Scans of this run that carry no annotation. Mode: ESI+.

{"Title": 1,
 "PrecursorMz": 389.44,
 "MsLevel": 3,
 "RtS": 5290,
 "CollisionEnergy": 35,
 "peakList": [[120.89,36],[128.91,63],[143.20,36],[145.23,72],[161.43,38],[169.08,35],[170.99,54],[172.85,100],[181.05,39],[184.98,36],[199.32,96],[205.35,33],[215.26,55],[229.24,46],[275.20,35],[289.63,69],[297.26,97],[371.37,65]]}

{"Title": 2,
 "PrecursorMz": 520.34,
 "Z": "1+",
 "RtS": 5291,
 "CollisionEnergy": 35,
 "peakList": [[184.00,26],[502.46,100],[503.54,100]]}

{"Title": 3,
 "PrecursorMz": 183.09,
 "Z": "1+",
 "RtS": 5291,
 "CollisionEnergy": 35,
 "peakList": [[128.98,11],[146.83,55],[165.00,100]]}

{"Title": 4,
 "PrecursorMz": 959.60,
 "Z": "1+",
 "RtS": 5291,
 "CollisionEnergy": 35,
 "peakList": [[339.27,12],[360.95,5],[462.33,16],[463.22,8],[480.22,100],[481.30,58],[600.02,7],[778.38,5],[844.32,6],[900.63,9],[901.60,11],[923.65,6]]}

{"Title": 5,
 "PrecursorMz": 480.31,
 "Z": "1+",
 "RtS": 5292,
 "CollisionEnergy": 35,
 "peakList": [[184.14,9],[339.35,6],[340.35,6],[341.37,23],[463.08,10],[464.36,100]]}

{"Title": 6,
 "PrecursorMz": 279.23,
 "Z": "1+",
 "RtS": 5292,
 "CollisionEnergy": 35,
 "peakList": [[109.01,9],[123.04,18],[136.91,12],[149.09,9],[151.13,24],[165.15,17],[177.08,9],[179.10,17],[181.08,12],[187.08,11],[191.10,9],[195.02,20],[204.97,15],[209.06,35],[219.29,9],[223.22,23],[243.24,85],[261.29,100]]}

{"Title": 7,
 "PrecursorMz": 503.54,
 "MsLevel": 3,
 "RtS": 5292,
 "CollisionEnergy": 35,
 "peakList": [[264.28,5],[443.27,12],[444.38,100]]}

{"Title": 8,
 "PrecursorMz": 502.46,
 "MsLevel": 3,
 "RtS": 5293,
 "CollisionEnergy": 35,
 "peakList": [[443.29,100],[444.40,27]]}

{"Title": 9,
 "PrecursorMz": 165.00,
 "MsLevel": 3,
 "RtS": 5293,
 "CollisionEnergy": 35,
 "peakList": [[128.95,20],[146.94,100]]}

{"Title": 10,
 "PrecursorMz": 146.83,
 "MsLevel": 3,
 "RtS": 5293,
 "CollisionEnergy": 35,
 "peakList": [[68.79,100],[127.83,7],[128.95,82]]}

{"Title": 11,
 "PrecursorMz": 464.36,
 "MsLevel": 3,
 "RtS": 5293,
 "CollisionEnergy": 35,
 "peakList": [[267.32,7],[292.06,5],[310.50,6],[405.34,100],[420.11,14],[421.31,40]]}

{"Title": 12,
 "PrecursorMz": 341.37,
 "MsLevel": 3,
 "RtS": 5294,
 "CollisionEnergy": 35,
 "peakList": [[92.73,64],[100.97,41],[110.05,100],[155.79,36],[165.17,32],[166.25,46],[168.01,59],[263.09,62],[265.24,30],[267.39,74]]}

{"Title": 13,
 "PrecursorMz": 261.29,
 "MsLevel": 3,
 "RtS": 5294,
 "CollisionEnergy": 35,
 "peakList": [[94.78,4],[134.87,9],[150.96,5],[153.07,6],[162.91,10],[243.23,100]]}

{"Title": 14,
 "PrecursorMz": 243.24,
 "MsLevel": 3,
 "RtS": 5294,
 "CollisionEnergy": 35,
 "peakList": [[79.03,29],[120.91,35],[123.24,5],[131.08,18],[132.93,6],[144.97,48],[146.99,18],[149.22,38],[159.08,57],[161.15,18],[162.97,19],[173.14,100],[175.05,19],[187.13,64],[188.14,6],[201.15,17],[215.47,29]]}

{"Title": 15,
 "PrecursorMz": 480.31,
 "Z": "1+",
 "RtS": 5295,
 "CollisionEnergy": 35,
 "peakList": [[339.40,54],[419.15,9],[462.24,100]]}

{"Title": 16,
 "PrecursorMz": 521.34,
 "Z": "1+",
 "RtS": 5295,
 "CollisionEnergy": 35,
 "peakList": [[184.03,19],[184.95,6],[502.43,91],[503.52,100]]}

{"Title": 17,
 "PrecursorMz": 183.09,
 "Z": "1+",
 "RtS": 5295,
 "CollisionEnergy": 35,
 "peakList": [[128.90,12],[146.82,46],[164.99,100]]}

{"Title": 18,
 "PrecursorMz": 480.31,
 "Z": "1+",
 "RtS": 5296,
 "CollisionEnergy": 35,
 "peakList": [[184.07,5],[339.35,6],[340.35,11],[341.40,18],[463.27,10],[464.27,100]]}

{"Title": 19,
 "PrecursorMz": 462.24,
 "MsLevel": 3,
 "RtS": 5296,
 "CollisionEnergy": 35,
 "peakList": [[265.24,21],[308.43,8],[419.19,100],[444.46,6]]}

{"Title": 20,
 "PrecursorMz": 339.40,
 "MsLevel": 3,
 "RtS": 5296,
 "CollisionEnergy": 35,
 "peakList": [[121.07,43],[131.14,16],[135.10,40],[139.16,9],[147.16,16],[149.14,36],[152.88,11],[163.17,20],[167.04,10],[173.02,12],[177.09,11],[191.21,28],[195.46,11],[209.17,24],[223.18,13],[245.29,19],[247.15,66],[265.28,100]]}

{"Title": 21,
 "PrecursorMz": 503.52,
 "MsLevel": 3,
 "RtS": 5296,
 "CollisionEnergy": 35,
 "peakList": [[320.33,4],[443.35,27],[444.28,100]]}

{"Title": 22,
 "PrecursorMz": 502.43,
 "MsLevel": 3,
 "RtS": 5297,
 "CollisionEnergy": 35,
 "peakList": [[443.30,100],[444.42,36]]}

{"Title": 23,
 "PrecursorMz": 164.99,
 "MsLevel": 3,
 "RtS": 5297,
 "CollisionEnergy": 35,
 "peakList": [[111.04,4],[128.88,26],[146.90,100]]}

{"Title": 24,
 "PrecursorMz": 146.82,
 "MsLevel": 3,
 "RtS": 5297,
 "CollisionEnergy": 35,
 "peakList": [[68.85,81],[111.00,100],[128.90,39]]}

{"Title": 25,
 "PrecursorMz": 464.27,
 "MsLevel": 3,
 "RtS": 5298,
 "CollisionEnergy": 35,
 "peakList": [[224.84,5],[266.45,5],[267.36,10],[307.09,7],[310.58,5],[364.22,6],[405.41,100],[421.04,53],[446.43,5]]}

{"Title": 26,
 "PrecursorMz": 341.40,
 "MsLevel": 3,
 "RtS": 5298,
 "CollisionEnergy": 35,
 "peakList": [[106.91,34],[110.81,78],[140.16,47],[149.66,77],[163.36,100],[180.23,80],[195.45,51],[223.18,42],[267.05,65]]}

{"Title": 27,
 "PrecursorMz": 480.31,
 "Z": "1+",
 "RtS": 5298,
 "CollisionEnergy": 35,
 "peakList": [[339.27,49],[419.26,6],[462.31,100]]}

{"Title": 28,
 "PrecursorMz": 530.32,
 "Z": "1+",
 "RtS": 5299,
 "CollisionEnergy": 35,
 "peakList": [[389.38,63],[390.43,51],[469.32,11],[470.25,10],[512.26,91],[513.32,100]]}

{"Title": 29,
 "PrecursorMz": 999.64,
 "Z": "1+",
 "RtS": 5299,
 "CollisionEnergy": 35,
 "peakList": [[712.20,100],[979.75,92]]}

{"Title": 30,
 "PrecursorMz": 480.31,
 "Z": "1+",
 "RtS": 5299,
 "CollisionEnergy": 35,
 "peakList": [[184.14,7],[339.33,8],[340.38,9],[341.45,21],[463.23,9],[464.29,100]]}

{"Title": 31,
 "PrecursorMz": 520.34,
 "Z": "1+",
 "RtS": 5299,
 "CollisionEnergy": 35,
 "peakList": [[184.02,12],[185.13,7],[337.66,7],[503.52,100],[504.47,57]]}

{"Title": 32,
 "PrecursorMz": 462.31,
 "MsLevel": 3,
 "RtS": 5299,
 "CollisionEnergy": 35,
 "peakList": [[155.05,9],[265.38,19],[279.51,4],[308.27,23],[419.07,100],[444.14,4]]}

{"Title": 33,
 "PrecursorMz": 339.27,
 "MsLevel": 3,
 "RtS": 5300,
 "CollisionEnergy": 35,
 "peakList": [[107.06,47],[109.00,29],[121.05,32],[122.99,23],[135.10,100],[137.10,45],[149.17,84],[150.87,28],[163.23,15],[177.18,13],[187.34,10],[191.21,20],[204.81,13],[247.27,95],[259.28,11],[265.34,99],[285.36,22],[321.22,32]]}

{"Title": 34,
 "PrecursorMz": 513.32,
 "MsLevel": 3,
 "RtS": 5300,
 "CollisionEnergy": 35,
 "peakList": [[154.95,8],[155.77,15],[161.92,12],[164.09,15],[192.25,26],[257.54,14],[298.49,27],[315.51,12],[316.38,5],[359.55,25],[401.15,30],[415.44,38],[470.44,100],[495.54,46]]}

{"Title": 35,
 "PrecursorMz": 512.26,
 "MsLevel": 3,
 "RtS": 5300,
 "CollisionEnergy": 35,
 "peakList": [[189.31,14],[203.30,11],[213.46,5],[265.41,4],[296.07,10],[297.32,8],[315.13,7],[353.85,10],[358.21,10],[469.52,100],[483.10,5],[494.57,13],[497.94,16]]}

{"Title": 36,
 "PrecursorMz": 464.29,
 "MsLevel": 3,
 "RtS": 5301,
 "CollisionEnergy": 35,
 "peakList": [[265.15,22],[269.32,6],[278.93,12],[309.27,20],[357.51,11],[405.30,99],[405.92,7],[419.46,17],[420.73,34],[421.34,100],[446.38,22]]}

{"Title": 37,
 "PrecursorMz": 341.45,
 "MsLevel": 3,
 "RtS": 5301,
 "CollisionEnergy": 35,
 "peakList": [[106.91,36],[109.02,15],[122.11,34],[132.21,26],[132.90,27],[134.97,17],[140.14,13],[163.61,25],[165.86,17],[211.88,78],[244.60,27],[249.37,100],[265.42,16],[267.28,84],[287.43,35],[304.99,71]]}

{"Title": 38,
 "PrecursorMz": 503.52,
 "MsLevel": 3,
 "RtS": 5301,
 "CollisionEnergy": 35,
 "peakList": [[309.50,6],[444.23,27],[445.37,100]]}

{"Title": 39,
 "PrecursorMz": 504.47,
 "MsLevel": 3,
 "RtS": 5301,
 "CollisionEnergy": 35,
 "peakList": [[149.14,5],[158.14,10],[245.23,15],[263.31,17],[279.30,5],[417.14,11],[421.43,7],[444.20,59],[445.30,100]]}

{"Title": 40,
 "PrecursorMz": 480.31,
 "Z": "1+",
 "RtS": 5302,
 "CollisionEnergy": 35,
 "peakList": [[339.39,49],[419.27,7],[462.32,100]]}

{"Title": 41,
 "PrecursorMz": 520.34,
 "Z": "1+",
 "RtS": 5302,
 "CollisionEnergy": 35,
 "peakList": [[183.97,16],[502.40,100]]}

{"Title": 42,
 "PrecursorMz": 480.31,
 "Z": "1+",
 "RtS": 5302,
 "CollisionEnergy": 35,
 "peakList": [[339.39,20],[340.43,43],[420.25,7],[462.23,32],[463.22,100]]}

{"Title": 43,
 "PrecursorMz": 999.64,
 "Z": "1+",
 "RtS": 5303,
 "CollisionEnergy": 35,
 "peakList": [[448.66,17],[468.58,100],[854.91,58]]}

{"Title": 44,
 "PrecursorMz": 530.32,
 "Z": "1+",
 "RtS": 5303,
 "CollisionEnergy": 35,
 "peakList": [[389.43,32],[390.45,47],[470.25,14],[512.38,62],[513.37,100]]}

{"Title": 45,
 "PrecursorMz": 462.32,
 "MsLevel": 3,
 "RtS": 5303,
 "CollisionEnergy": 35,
 "peakList": [[265.22,15],[308.38,12],[363.26,4],[419.23,100],[444.42,5]]}

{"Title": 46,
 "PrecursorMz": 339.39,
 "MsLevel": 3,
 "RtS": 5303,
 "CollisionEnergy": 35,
 "peakList": [[97.05,31],[108.94,47],[111.14,28],[120.91,26],[123.36,17],[129.21,29],[134.93,91],[137.11,56],[149.02,83],[151.13,69],[163.23,28],[177.05,18],[195.09,34],[245.27,16],[247.23,100],[261.26,49],[263.40,52],[265.14,37]]}

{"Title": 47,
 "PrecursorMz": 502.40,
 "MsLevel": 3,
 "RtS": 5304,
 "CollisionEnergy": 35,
 "peakList": [[443.37,100]]}

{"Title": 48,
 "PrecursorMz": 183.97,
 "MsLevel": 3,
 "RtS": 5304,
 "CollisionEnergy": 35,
 "peakList": [[60.01,11],[86.14,100],[124.94,77],[165.94,11]]}

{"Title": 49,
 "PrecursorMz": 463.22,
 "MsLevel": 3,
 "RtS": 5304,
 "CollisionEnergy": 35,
 "peakList": [[248.33,10],[264.96,27],[266.37,48],[280.09,11],[309.25,28],[419.36,39],[420.30,100]]}

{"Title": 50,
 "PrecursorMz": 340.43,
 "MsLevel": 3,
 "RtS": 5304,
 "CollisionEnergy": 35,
 "peakList": [[98.05,19],[106.95,9],[124.87,7],[134.98,17],[136.03,31],[137.29,6],[148.13,5],[149.20,6],[150.45,15],[154.02,9],[161.98,25],[165.27,9],[190.91,8],[192.24,32],[206.27,10],[208.87,34],[248.18,100],[266.37,8]]}

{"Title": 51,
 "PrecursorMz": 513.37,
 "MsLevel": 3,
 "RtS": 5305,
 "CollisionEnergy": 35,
 "peakList": [[298.39,16],[315.69,4],[316.44,13],[340.36,5],[341.50,5],[359.57,8],[371.21,6],[380.35,6],[469.23,8],[470.28,100]]}

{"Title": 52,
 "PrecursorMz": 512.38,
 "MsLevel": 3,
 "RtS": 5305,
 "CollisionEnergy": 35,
 "peakList": [[203.25,4],[297.24,18],[315.28,12],[329.86,4],[359.49,8],[413.16,6],[469.28,100]]}

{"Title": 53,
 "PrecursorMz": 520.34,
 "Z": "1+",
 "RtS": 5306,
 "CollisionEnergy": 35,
 "peakList": [[184.04,16],[502.43,100]]}

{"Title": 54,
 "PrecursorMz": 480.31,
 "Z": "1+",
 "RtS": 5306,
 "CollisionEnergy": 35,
 "peakList": [[339.49,20],[340.36,45],[420.10,6],[462.45,33],[463.27,100]]}

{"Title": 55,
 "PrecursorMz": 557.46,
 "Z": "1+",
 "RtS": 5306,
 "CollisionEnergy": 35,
 "peakList": [[299.26,7],[327.43,9],[331.27,7],[349.56,6],[351.52,6],[367.37,6],[390.83,6],[401.38,6],[405.35,4],[411.67,9],[415.56,16],[419.42,7],[433.49,7],[479.63,5],[503.63,10],[515.87,5],[521.51,73],[539.56,100]]}

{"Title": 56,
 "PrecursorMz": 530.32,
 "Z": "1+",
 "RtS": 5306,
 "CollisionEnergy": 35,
 "peakList": [[389.32,30],[390.43,41],[469.28,11],[470.35,12],[487.41,5],[512.26,54],[513.28,100]]}

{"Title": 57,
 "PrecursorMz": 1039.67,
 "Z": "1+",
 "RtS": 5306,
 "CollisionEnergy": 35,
 "peakList": [[502.41,34],[520.46,100],[534.39,9],[623.37,8]]}

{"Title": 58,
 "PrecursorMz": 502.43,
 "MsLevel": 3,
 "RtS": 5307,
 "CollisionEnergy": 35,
 "peakList": [[443.30,100]]}

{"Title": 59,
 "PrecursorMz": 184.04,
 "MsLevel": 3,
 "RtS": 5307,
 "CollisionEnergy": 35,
 "peakList": [[59.87,19],[86.07,100],[124.97,76],[141.43,7],[166.03,11]]}

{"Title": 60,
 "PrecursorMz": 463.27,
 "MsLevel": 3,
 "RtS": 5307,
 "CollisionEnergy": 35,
 "peakList": [[138.76,11],[266.10,19],[308.11,7],[309.32,14],[419.23,32],[420.23,100],[445.22,9]]}

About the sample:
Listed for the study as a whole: food metagenome, blank sample
Instrument: LTQ-FT (Thermo Fisher Scientific)
This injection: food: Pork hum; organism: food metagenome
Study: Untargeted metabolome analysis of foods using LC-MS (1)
